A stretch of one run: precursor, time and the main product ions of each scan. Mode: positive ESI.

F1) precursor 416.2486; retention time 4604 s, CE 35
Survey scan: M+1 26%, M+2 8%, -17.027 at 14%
mz & height \\
145.0956 & 5 \\
165.0712 & 5 \\
167.0371 & 4 \\
169.1634 & 11 \\
184.9115 & 8 \\
192.0751 & 5 \\
195.1054 & 7 \\
197.2512 & 6 \\
211.1760 & 7 \\
229.0698 & 5 \\
230.9978 & 7 \\
244.9765 & 5 \\
251.9644 & 7 \\
254.9559 & 5 \\
265.2865 & 4 \\
283.1479 & 11 \\
287.3535 & 4 \\
297.3233 & 6 \\
313.6751 & 6 \\
315.0455 & 7 \\
319.2312 & 7 \\
329.2025 & 25 \\
330.7811 & 4 \\
333.2453 & 16 \\
335.2832 & 5 \\
339.6698 & 7 \\
354.9876 & 5 \\
357.2865 & 27 \\
371.3167 & 13 \\
382.2690 & 58 \\
383.3943 & 7 \\
389.4209 & 5 \\
398.1559 & 5 \\
399.2188 & 100 \\
400.1961 & 16 \\
400.8764 & 5 \\

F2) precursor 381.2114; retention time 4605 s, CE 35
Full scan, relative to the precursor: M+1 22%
mz & height \\
137.1036 & 3 \\
146.9911 & 4 \\
153.1087 & 2 \\
192.8037 & 3 \\
206.7969 & 2 \\
209.1198 & 3 \\
210.2087 & 2 \\
211.1705 & 4 \\
218.9318 & 6 \\
224.8837 & 2 \\
231.2029 & 2 \\
244.0885 & 3 \\
250.9675 & 17 \\
263.0648 & 3 \\
265.1985 & 3 \\
273.1977 & 2 \\
282.0093 & 2 \\
283.1936 & 3 \\
287.3505 & 3 \\
291.1779 & 3 \\
293.3622 & 5 \\
307.2455 & 6 \\
310.9780 & 2 \\
313.1315 & 3 \\
319.1785 & 3 \\
323.1761 & 11 \\
335.0040 & 7 \\
336.7969 & 2 \\
353.0306 & 5 \\
358.1503 & 3 \\
362.6568 & 21 \\
363.3392 & 100 \\
364.2982 & 3 \\
365.3716 & 2 \\
366.3159 & 2 \\
372.4541 & 8 \\

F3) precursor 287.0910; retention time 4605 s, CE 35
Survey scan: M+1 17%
mz & height \\
201.0542 & 3 \\
202.2498 & 8 \\
203.0274 & 100 \\
204.0200 & 17 \\
214.9489 & 2 \\

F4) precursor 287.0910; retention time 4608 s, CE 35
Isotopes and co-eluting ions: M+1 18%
mz & height \\
200.9909 & 4 \\
202.1433 & 7 \\
202.9886 & 100 \\
215.0658 & 2 \\

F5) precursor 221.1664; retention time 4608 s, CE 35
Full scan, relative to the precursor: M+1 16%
mz & height \\
105.0062 & 19 \\
105.9849 & 22 \\
122.9284 & 72 \\
124.0011 & 100 \\

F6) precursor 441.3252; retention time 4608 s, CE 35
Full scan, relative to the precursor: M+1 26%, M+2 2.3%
mz & height \\
153.9720 & 3 \\
196.9183 & 3 \\
221.1536 & 100 \\
229.0001 & 4 \\
233.1939 & 5 \\
255.2012 & 5 \\
257.1784 & 3 \\
265.2970 & 8 \\
279.1010 & 3 \\
280.2766 & 3 \\
281.1462 & 2 \\
297.1925 & 3 \\
299.3129 & 9 \\
303.2765 & 8 \\
325.3110 & 6 \\
327.3156 & 2 \\
338.9943 & 3 \\
347.0191 & 3 \\
349.2571 & 5 \\
350.9119 & 4 \\
353.3346 & 6 \\
363.4118 & 3 \\
367.1973 & 10 \\
369.1217 & 2 \\
379.4566 & 8 \\
381.3179 & 6 \\
383.1407 & 15 \\
394.9789 & 10 \\
405.0797 & 3 \\
411.2288 & 8 \\
413.3509 & 2 \\
422.7576 & 9 \\
423.4375 & 27 \\
424.3210 & 7 \\
426.2348 & 2 \\
431.7454 & 4 \\

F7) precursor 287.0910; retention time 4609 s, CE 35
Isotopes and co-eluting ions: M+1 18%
mz & height \\
201.0011 & 4 \\
202.0133 & 7 \\
203.0029 & 100 \\
203.9920 & 26 \\
214.9350 & 2 \\

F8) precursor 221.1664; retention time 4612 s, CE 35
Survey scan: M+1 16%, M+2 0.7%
mz & height \\
104.9826 & 25 \\
123.0072 & 100 \\

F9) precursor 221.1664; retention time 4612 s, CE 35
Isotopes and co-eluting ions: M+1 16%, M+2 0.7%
mz & height \\
104.9372 & 19 \\
105.9323 & 26 \\
122.9617 & 82 \\
123.9914 & 100 \\
151.9643 & 1 \\

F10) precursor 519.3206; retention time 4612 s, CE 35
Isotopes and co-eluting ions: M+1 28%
mz & height \\
185.0144 & 29 \\
271.0243 & 36 \\
433.0849 & 9 \\
501.2858 & 100 \\

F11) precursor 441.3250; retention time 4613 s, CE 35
mz & height \\
156.9763 & 6 \\
181.0015 & 5 \\
182.9553 & 5 \\
185.0003 & 6 \\
187.2424 & 5 \\
189.1834 & 6 \\
195.1691 & 7 \\
197.0229 & 6 \\
205.1698 & 6 \\
219.0863 & 7 \\
221.2533 & 70 \\
232.1834 & 5 \\
235.1891 & 5 \\
237.1539 & 5 \\
239.0645 & 5 \\
251.1847 & 8 \\
267.1507 & 11 \\
297.0732 & 7 \\
299.2853 & 28 \\
303.2359 & 7 \\
309.2294 & 11 \\
311.2501 & 9 \\
325.1875 & 9 \\
367.6945 & 21 \\
379.2192 & 4 \\
380.9344 & 9 \\
382.3543 & 5 \\
383.2435 & 17 \\
388.6566 & 4 \\
395.3753 & 8 \\
409.2356 & 11 \\
410.9697 & 4 \\
413.3692 & 4 \\
423.2704 & 100 \\
426.9139 & 4 \\
433.1326 & 7 \\

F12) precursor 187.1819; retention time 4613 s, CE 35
mz & height \\
70.9595 & 4 \\
75.0071 & 3 \\
88.9642 & 11 \\
99.0453 & 2 \\
116.9686 & 100 \\
145.0250 & 6 \\
169.0902 & 1 \\

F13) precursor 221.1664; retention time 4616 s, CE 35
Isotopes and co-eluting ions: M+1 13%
mz & height \\
104.9446 & 24 \\
122.9662 & 100 \\

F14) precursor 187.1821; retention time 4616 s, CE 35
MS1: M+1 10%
mz & height \\
70.9587 & 5 \\
74.9971 & 3 \\
88.9760 & 11 \\
98.9675 & 2 \\
117.0172 & 100 \\
145.1224 & 5 \\

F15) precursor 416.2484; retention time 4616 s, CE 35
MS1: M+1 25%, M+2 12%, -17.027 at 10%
mz & height \\
180.9864 & 2 \\
190.9791 & 2 \\
221.0380 & 1 \\
250.8680 & 1 \\
267.1815 & 1 \\
281.1750 & 1 \\
300.0426 & 1 \\
309.2255 & 4 \\
312.2414 & 1 \\
321.3094 & 1 \\
325.2523 & 1 \\
327.9866 & 1 \\
338.9678 & 4 \\
342.7589 & 1 \\
356.3109 & 1 \\
357.3042 & 1 \\
366.7182 & 2 \\
370.2154 & 2 \\
371.2151 & 2 \\
379.8386 & 8 \\
380.7797 & 100 \\
385.1483 & 1 \\
396.7041 & 2 \\
398.6817 & 40 \\
407.3201 & 1 \\

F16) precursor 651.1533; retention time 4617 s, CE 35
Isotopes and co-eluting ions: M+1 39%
mz & height \\
271.0810 & 100 \\
403.2838 & 3 \\
433.0685 & 5 \\
475.0011 & 3 \\
501.1452 & 1 \\
519.0939 & 67 \\
565.0981 & 5 \\
633.1088 & 2 \\

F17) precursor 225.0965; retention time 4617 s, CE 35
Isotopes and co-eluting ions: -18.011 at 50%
mz & height \\
99.9025 & 8 \\
104.8869 & 7 \\
108.0213 & 2 \\
112.1186 & 4 \\
112.8902 & 2 \\
114.9092 & 2 \\
122.9900 & 4 \\
124.9925 & 3 \\
132.8836 & 2 \\
134.8943 & 2 \\
136.9745 & 6 \\
140.9448 & 2 \\
147.0291 & 17 \\
150.9618 & 3 \\
154.9484 & 7 \\
161.0562 & 10 \\
163.1194 & 5 \\
165.1379 & 17 \\
165.9383 & 2 \\
169.1279 & 11 \\
177.0577 & 3 \\
179.1264 & 17 \\
181.1369 & 6 \\
183.0188 & 19 \\
183.9529 & 18 \\
189.0848 & 26 \\
195.1321 & 2 \\
196.9250 & 15 \\
204.1270 & 9 \\
207.0497 & 100 \\
208.1639 & 11 \\
209.1765 & 9 \\
210.0631 & 5 \\
212.1748 & 3 \\
216.9981 & 2 \\
220.9184 & 2 \\

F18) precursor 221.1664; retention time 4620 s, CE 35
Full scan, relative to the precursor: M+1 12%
mz & height \\
104.9474 & 25 \\
122.9364 & 100 \\
193.1313 & 1 \\

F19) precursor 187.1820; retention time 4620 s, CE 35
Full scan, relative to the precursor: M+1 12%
mz & height \\
70.9793 & 5 \\
75.0342 & 3 \\
89.0527 & 11 \\
98.9895 & 2 \\
116.9347 & 100 \\
145.0162 & 7 \\

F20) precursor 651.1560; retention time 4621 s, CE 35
mz & height \\
271.1641 & 100 \\
403.1189 & 2 \\
433.1096 & 4 \\
475.1130 & 2 \\
501.2441 & 1 \\
519.1988 & 58 \\
565.1130 & 6 \\
633.3603 & 1 \\

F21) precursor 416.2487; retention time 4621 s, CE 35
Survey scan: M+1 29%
mz & height \\
132.9471 & 2 \\
137.1191 & 3 \\
154.8155 & 2 \\
173.2043 & 1 \\
191.2030 & 2 \\
201.2594 & 1 \\
206.9041 & 2 \\
208.0840 & 2 \\
212.2197 & 1 \\
217.1205 & 2 \\
222.1038 & 3 \\
228.1674 & 2 \\
237.9397 & 1 \\
251.0913 & 3 \\
255.0010 & 1 \\
262.1879 & 1 \\
267.8885 & 1 \\
281.1020 & 2 \\
297.2836 & 5 \\
309.1279 & 12 \\
324.0377 & 2 \\
327.0440 & 2 \\
329.0497 & 1 \\
339.0545 & 2 \\
353.0663 & 1 \\
354.2624 & 1 \\
357.0175 & 1 \\
370.4157 & 3 \\
374.3913 & 5 \\
375.3070 & 1 \\
380.3006 & 19 \\
381.0449 & 100 \\
398.2471 & 18 \\
399.0576 & 32 \\
400.3701 & 2 \\
407.3418 & 4 \\

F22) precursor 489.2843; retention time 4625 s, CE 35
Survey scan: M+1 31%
mz & height \\
147.0427 & 26 \\
149.1615 & 1 \\
151.0328 & 2 \\
165.1235 & 3 \\
187.1671 & 3 \\
215.2253 & 25 \\
221.1396 & 28 \\
233.1906 & 17 \\
235.2712 & 3 \\
251.2208 & 23 \\
253.1447 & 1 \\
269.1375 & 7 \\
271.2134 & 3 \\
289.2461 & 18 \\
307.2335 & 11 \\
325.3053 & 100 \\
443.4788 & 3 \\
453.2618 & 8 \\
471.3067 & 78 \\

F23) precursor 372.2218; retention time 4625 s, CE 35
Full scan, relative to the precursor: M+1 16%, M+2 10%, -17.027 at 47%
mz & height \\
126.1045 & 2 \\
129.1603 & 1 \\
133.0795 & 2 \\
155.1696 & 1 \\
179.0543 & 2 \\
189.1549 & 1 \\
197.2462 & 1 \\
202.1590 & 1 \\
223.1924 & 3 \\
249.0195 & 2 \\
251.0548 & 2 \\
256.0721 & 1 \\
277.2131 & 3 \\
283.3284 & 100 \\
291.2996 & 1 \\
293.9188 & 7 \\
296.2756 & 2 \\
297.3608 & 2 \\
308.3729 & 2 \\
309.2294 & 5 \\
310.3363 & 5 \\
312.3519 & 7 \\
319.2619 & 2 \\
326.3469 & 8 \\
328.1874 & 2 \\
330.2521 & 3 \\
332.3636 & 2 \\
336.8878 & 3 \\
342.3068 & 4 \\
344.1680 & 2 \\
354.1471 & 45 \\
354.8794 & 18 \\
356.2657 & 1 \\

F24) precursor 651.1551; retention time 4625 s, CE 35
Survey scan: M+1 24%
mz & height \\
271.1794 & 100 \\
403.0349 & 1 \\
433.1888 & 6 \\
475.1124 & 3 \\
501.2276 & 1 \\
519.1418 & 59 \\
565.0628 & 5 \\
633.1164 & 1 \\

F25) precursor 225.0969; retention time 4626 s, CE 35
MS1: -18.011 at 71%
mz & height \\
80.9948 & 1 \\
99.0742 & 1 \\
105.0524 & 5 \\
109.0114 & 4 \\
118.8696 & 1 \\
123.1516 & 3 \\
127.0593 & 2 \\
129.0030 & 1 \\
132.9941 & 4 \\
144.9929 & 1 \\
147.1101 & 7 \\
149.0442 & 2 \\
151.1102 & 6 \\
156.9810 & 1 \\
160.9396 & 1 \\
163.0313 & 1 \\
165.0325 & 10 \\
167.1233 & 5 \\
169.1602 & 7 \\
177.0582 & 3 \\
178.9199 & 16 \\
183.0169 & 12 \\
183.9234 & 31 \\
187.1757 & 2 \\
189.1001 & 20 \\
193.0123 & 3 \\
194.8060 & 3 \\
197.1486 & 10 \\
204.1447 & 2 \\
207.0107 & 100 \\
208.1799 & 7 \\
208.9153 & 7 \\
210.1193 & 2 \\
211.0266 & 1 \\
212.7997 & 2 \\

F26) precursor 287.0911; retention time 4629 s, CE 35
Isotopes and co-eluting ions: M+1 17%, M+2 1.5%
mz & height \\
201.0228 & 3 \\
202.0079 & 5 \\
202.9906 & 100 \\
215.0662 & 2 \\

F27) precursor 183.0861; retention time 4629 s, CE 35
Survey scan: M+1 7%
mz & height \\
68.8862 & 4 \\
86.8928 & 1 \\
98.9268 & 3 \\
110.9135 & 3 \\
123.0656 & 1 \\
128.9882 & 12 \\
137.0836 & 1 \\
142.0034 & 5 \\
146.9873 & 59 \\
164.9217 & 100 \\

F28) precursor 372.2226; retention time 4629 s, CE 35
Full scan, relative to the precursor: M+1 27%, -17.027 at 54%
mz & height \\
112.9383 & 4 \\
119.9223 & 8 \\
133.9811 & 3 \\
157.1350 & 2 \\
170.1794 & 3 \\
181.8529 & 3 \\
192.1172 & 2 \\
203.0762 & 2 \\
206.1070 & 6 \\
230.1601 & 2 \\
231.7694 & 3 \\
256.0734 & 3 \\
266.3160 & 4 \\
276.7758 & 2 \\
283.2940 & 100 \\
296.3076 & 2 \\
305.0240 & 4 \\
307.1583 & 3 \\
309.1891 & 4 \\
311.3405 & 2 \\
318.3138 & 5 \\
322.3762 & 1 \\
328.0935 & 6 \\
330.2317 & 2 \\
337.4039 & 8 \\
341.3110 & 4 \\
344.3383 & 5 \\
354.0736 & 89 \\
354.8885 & 14 \\
356.2107 & 4 \\

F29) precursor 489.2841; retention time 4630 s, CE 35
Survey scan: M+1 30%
mz & height \\
145.1603 & 2 \\
147.0130 & 28 \\
149.1329 & 2 \\
155.0351 & 1 \\
159.1295 & 2 \\
164.9775 & 4 \\
173.1663 & 1 \\
189.0717 & 1 \\
215.1669 & 26 \\
219.0893 & 1 \\
221.1186 & 22 \\
233.2710 & 18 \\
235.1380 & 4 \\
251.1404 & 24 \\
269.0966 & 5 \\
271.2646 & 2 \\
289.2654 & 18 \\
307.3231 & 11 \\
325.2833 & 100 \\
443.4933 & 2 \\
453.2045 & 3 \\
471.3211 & 66 \\

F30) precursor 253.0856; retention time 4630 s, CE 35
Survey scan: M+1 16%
mz & height \\
103.0671 & 2 \\
109.0517 & 1 \\
122.9045 & 2 \\
125.1428 & 1 \\
129.0078 & 11 \\
132.9974 & 1 \\
137.1037 & 1 \\
141.0631 & 1 \\
150.9860 & 100 \\
151.8733 & 4 \\
153.1138 & 1 \\
154.0246 & 2 \\
155.1589 & 2 \\
162.9464 & 1 \\
165.0076 & 2 \\
167.1101 & 2 \\
169.0636 & 3 \\
174.9587 & 2 \\
179.1285 & 5 \\
182.1776 & 1 \\
183.0937 & 4 \\
185.0858 & 3 \\
193.0407 & 3 \\
194.1117 & 1 \\
195.2222 & 2 \\
197.0609 & 6 \\
207.0586 & 5 \\
209.1614 & 1 \\
211.1167 & 3 \\
217.0986 & 4 \\
225.1690 & 13 \\
235.1864 & 14 \\
238.0460 & 19 \\
239.1110 & 3 \\

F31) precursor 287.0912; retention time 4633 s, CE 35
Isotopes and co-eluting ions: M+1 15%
mz & height \\
201.0197 & 4 \\
203.0075 & 100 \\
215.0989 & 2 \\

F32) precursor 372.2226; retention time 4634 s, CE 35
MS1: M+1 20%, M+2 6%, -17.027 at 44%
mz & height \\
133.1412 & 6 \\
138.8535 & 5 \\
151.1390 & 3 \\
177.1671 & 5 \\
177.8853 & 2 \\
192.0748 & 3 \\
196.0813 & 2 \\
211.0207 & 1 \\
221.2714 & 2 \\
237.0739 & 4 \\
245.1463 & 1 \\
254.1890 & 9 \\
255.1689 & 1 \\
257.9722 & 3 \\
273.1742 & 3 \\
296.1524 & 4 \\
311.7195 & 7 \\
319.2791 & 2 \\
323.3394 & 5 \\
326.1032 & 6 \\
326.9207 & 6 \\
328.2330 & 4 \\
330.1349 & 1 \\
331.3625 & 6 \\
336.3443 & 3 \\
337.2717 & 11 \\
341.0006 & 2 \\
345.1888 & 3 \\
354.4173 & 100 \\
355.1409 & 9 \\
357.0788 & 6 \\
363.3596 & 9 \\

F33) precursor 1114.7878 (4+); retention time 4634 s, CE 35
mz & height \\
799.4340 & 14 \\
1036.7034 & 13 \\
1039.2483 & 23 \\
1043.5176 & 33 \\
1045.0226 & 20 \\
1076.0374 & 74 \\
1076.8909 & 25 \\
1080.5647 & 100 \\
1081.5222 & 15 \\
1132.0474 & 13 \\
1164.3799 & 15 \\
1190.7012 & 37 \\
1191.5820 & 28 \\
1213.0071 & 50 \\
1218.8431 & 13 \\
1236.0695 & 17 \\
1242.4338 & 32 \\
1281.2360 & 34 \\
1325.9261 & 25 \\
1336.7545 & 32 \\
1341.7894 & 55 \\
1343.1466 & 32 \\
1364.7191 & 14 \\
1385.3694 & 15 \\
1391.1012 & 98 \\
1391.8492 & 16 \\
1428.4469 & 16 \\
1429.7156 & 18 \\
1434.2139 & 19 \\
1440.2719 & 62 \\
1458.9463 & 23 \\
1553.7562 & 13 \\
1610.9950 & 17 \\
1697.1427 & 15 \\
1754.2024 & 38 \\
1754.9441 & 14 \\

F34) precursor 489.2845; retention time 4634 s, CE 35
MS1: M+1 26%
mz & height \\
145.0641 & 2 \\
147.0506 & 23 \\
149.1038 & 2 \\
151.0349 & 1 \\
155.1558 & 1 \\
159.1694 & 2 \\
165.0121 & 2 \\
173.0887 & 1 \\
187.1204 & 2 \\
215.1450 & 20 \\
221.1306 & 24 \\
233.2207 & 19 \\
235.1980 & 3 \\
251.2160 & 23 \\
269.1190 & 2 \\
271.2786 & 2 \\
289.2818 & 18 \\
307.3649 & 9 \\
325.2710 & 100 \\
443.3539 & 2 \\
453.3280 & 3 \\
471.3598 & 68 \\

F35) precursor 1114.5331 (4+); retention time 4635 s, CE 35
mz & height \\
963.0677 & 22 \\
1032.1138 & 15 \\
1038.3542 & 39 \\
1060.7122 & 21 \\
1075.4623 & 30 \\
1077.5757 & 34 \\
1080.3120 & 74 \\
1125.5819 & 13 \\
1184.4744 & 16 \\
1190.9133 & 29 \\
1222.6415 & 13 \\
1247.8622 & 52 \\
1248.4758 & 15 \\
1274.5339 & 16 \\
1281.1970 & 60 \\
1316.4010 & 13 \\
1341.5706 & 42 \\
1358.2675 & 18 \\
1384.8746 & 24 \\
1385.5807 & 16 \\
1390.8066 & 100 \\
1391.5720 & 25 \\
1393.4211 & 21 \\
1405.8079 & 13 \\
1428.4880 & 21 \\
1430.5914 & 25 \\
1440.2299 & 18 \\
1593.6676 & 17 \\
1646.5306 & 35 \\
1696.9926 & 22 \\
1754.0330 & 22 \\
1770.7736 & 12 \\
1789.8077 & 18 \\
1818.9280 & 16 \\
1826.8251 & 14 \\
1846.8226 & 12 \\

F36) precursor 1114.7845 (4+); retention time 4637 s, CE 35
mz & height \\
665.3877 & 11 \\
1034.4452 & 10 \\
1038.8320 & 34 \\
1043.6619 & 23 \\
1071.5381 & 17 \\
1076.1458 & 82 \\
1080.3611 & 68 \\
1081.3661 & 24 \\
1092.7441 & 14 \\
1169.6912 & 18 \\
1190.4365 & 13 \\
1191.4689 & 11 \\
1213.1208 & 26 \\
1213.7767 & 10 \\
1231.0952 & 11 \\
1242.2058 & 10 \\
1248.4709 & 24 \\
1280.6752 & 37 \\
1314.9390 & 19 \\
1332.3331 & 10 \\
1335.6056 & 21 \\
1341.5688 & 11 \\
1381.7563 & 10 \\
1390.9777 & 100 \\
1429.8721 & 28 \\
1430.6705 & 17 \\
1434.3541 & 14 \\
1440.3754 & 34 \\
1503.6652 & 10 \\
1554.4467 & 11 \\
1610.9852 & 28 \\
1696.8180 & 22 \\
1744.8278 & 16 \\
1753.8259 & 32 \\
1827.2147 & 12 \\
1920.6755 & 11 \\

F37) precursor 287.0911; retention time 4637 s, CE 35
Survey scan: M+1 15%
mz & height \\
201.0187 & 4 \\
202.1760 & 7 \\
202.9957 & 100 \\
215.0489 & 2 \\

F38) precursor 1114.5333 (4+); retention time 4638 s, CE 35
mz & height \\
403.5026 & 12 \\
646.0502 & 14 \\
926.8420 & 34 \\
988.0356 & 14 \\
1024.4907 & 11 \\
1036.0410 & 31 \\
1039.0791 & 28 \\
1043.0740 & 16 \\
1044.6985 & 23 \\
1071.4545 & 16 \\
1073.3065 & 40 \\
1075.5671 & 100 \\
1076.3020 & 19 \\
1078.1462 & 12 \\
1080.4592 & 49 \\
1163.4474 & 17 \\
1218.9548 & 36 \\
1248.2661 & 22 \\
1248.9062 & 31 \\
1280.8123 & 50 \\
1341.6747 & 39 \\
1372.4269 & 16 \\
1374.0089 & 22 \\
1390.4152 & 45 \\
1391.3079 & 40 \\
1430.3063 & 16 \\
1503.5394 & 14 \\
1541.4921 & 11 \\
1544.9335 & 20 \\
1553.9564 & 14 \\
1595.4811 & 21 \\
1610.5901 & 24 \\
1611.3433 & 21 \\
1696.3834 & 15 \\
1697.2976 & 18 \\
1819.2191 & 14 \\

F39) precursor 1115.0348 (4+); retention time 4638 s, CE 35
mz & height \\
947.3431 & 10 \\
1039.0938 & 19 \\
1043.8168 & 27 \\
1076.2861 & 69 \\
1077.1088 & 10 \\
1080.7661 & 100 \\
1092.1885 & 12 \\
1125.8169 & 16 \\
1132.2036 & 20 \\
1164.0333 & 13 \\
1190.7073 & 25 \\
1191.5586 & 26 \\
1242.8225 & 27 \\
1250.0393 & 12 \\
1281.4719 & 32 \\
1315.8767 & 12 \\
1326.7860 & 14 \\
1341.4960 & 19 \\
1342.2638 & 23 \\
1363.9802 & 11 \\
1372.2357 & 10 \\
1381.8888 & 13 \\
1385.2711 & 41 \\
1391.1671 & 94 \\
1391.9713 & 10 \\
1429.5424 & 12 \\
1430.3497 & 28 \\
1434.7611 & 14 \\
1440.5024 & 56 \\
1441.2389 & 35 \\
1554.4803 & 16 \\
1611.1069 & 23 \\
1611.8098 & 10 \\
1754.1185 & 22 \\
1827.8870 & 12 \\
1828.6492 & 14 \\

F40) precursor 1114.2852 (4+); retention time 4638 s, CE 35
mz & height \\
456.1964 & 24 \\
479.1654 & 26 \\
487.2809 & 13 \\
551.2147 & 36 \\
665.4819 & 32 \\
666.0977 & 17 \\
803.4387 & 34 \\
809.0399 & 14 \\
843.1205 & 28 \\
913.6881 & 15 \\
991.5865 & 17 \\
1018.9100 & 25 \\
1040.4219 & 29 \\
1067.9487 & 64 \\
1075.6697 & 61 \\
1096.1226 & 11 \\
1191.4855 & 23 \\
1211.8977 & 99 \\
1218.8274 & 8 \\
1230.8816 & 60 \\
1232.6508 & 11 \\
1319.2905 & 32 \\
1325.8715 & 100 \\
1378.9176 & 66 \\
1384.5176 & 86 \\
1390.5471 & 24 \\
1429.7545 & 56 \\
1554.8409 & 32 \\
1595.0261 & 54 \\
1596.4324 & 19 \\
1600.8158 & 62 \\
1647.0529 & 37 \\
1696.5354 & 23 \\
1752.9929 & 10 \\
1827.5878 & 86 \\
1871.0398 & 17 \\

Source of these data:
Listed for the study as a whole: Petroselinum crispum, blank sample
Mass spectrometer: LTQ-FT (Thermo Fisher Scientific)
Sample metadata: cultivar: Paramount; organism: Petroselinum crispum; tissue: shoot; treatment: greenhouse grown, 15N labeled
Data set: LC-MS analysis of parsley
Accession: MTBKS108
